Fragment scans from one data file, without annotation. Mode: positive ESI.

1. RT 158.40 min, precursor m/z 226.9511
[199.0508, 41] [197.0258, 158] [168.9831, 63] [167.9383, 53] [167.0181, 63] [100.1121, 47] [90.9760, 999] [69.0699, 184] [67.0533, 41] [57.0688, 52]

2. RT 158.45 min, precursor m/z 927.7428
[927.7405, 999] [645.4777, 45] [627.5270, 29] [606.5532, 48] [605.5349, 19] [270.2258, 18] [187.1479, 18] [138.1345, 36] [100.1077, 20] [74.0963, 165]

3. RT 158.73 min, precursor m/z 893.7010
[893.6989, 999] [372.9057, 5]

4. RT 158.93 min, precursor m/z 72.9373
[72.9370, 999] [55.9348, 592] [45.0336, 425] [44.0494, 108] [41.0385, 122]

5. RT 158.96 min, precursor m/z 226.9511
[197.0272, 173] [167.0204, 264] [166.8719, 127] [166.8022, 32] [153.0890, 152] [150.8665, 86] [90.9764, 999] [83.0859, 87] [83.0491, 40] [46.9851, 58]

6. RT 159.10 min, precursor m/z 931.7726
[931.7705, 999] [826.6342, 15] [796.5309, 14] [336.9465, 15] [336.9273, 26] [226.9493, 15] [90.0915, 13] [88.1126, 12] [47.0681, 24] [46.0651, 344]

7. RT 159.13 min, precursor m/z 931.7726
[931.7695, 999] [811.4286, 10] [647.4949, 16] [605.5574, 21] [582.8791, 13] [301.2137, 11] [226.9496, 37] [88.1136, 26] [47.0681, 12] [46.0653, 391]

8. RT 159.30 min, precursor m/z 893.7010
[893.6981, 999] [872.6834, 6] [871.1513, 5] [849.0040, 9] [762.2831, 10] [757.8416, 10] [626.1128, 11] [485.3618, 10] [217.9000, 6] [90.9757, 16]

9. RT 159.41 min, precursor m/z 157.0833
[100.9689, 82] [96.9377, 693] [94.9429, 222] [61.0397, 211] [52.9483, 999]

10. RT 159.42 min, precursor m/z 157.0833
[96.9366, 999] [94.9629, 173] [94.9434, 637] [71.0594, 253] [61.0391, 113] [56.9639, 431] [52.9481, 842] [51.9402, 329] [50.9549, 388] [45.0343, 357]

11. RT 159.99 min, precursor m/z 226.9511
[197.0298, 116] [191.1397, 34] [167.0158, 62] [90.9765, 999] [83.0857, 108] [73.0368, 26]

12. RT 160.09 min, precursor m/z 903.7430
[903.7386, 999] [886.7861, 9] [630.5486, 9] [629.5435, 12] [621.4814, 11] [605.5471, 11] [604.5342, 215] [603.5317, 128] [601.5189, 7] [100.1117, 63]

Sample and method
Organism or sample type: Homo sapiens
Mass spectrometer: 6545 Q-TOF LC/MS
Data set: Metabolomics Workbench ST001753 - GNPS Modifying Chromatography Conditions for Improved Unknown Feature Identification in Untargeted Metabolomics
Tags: GNPS
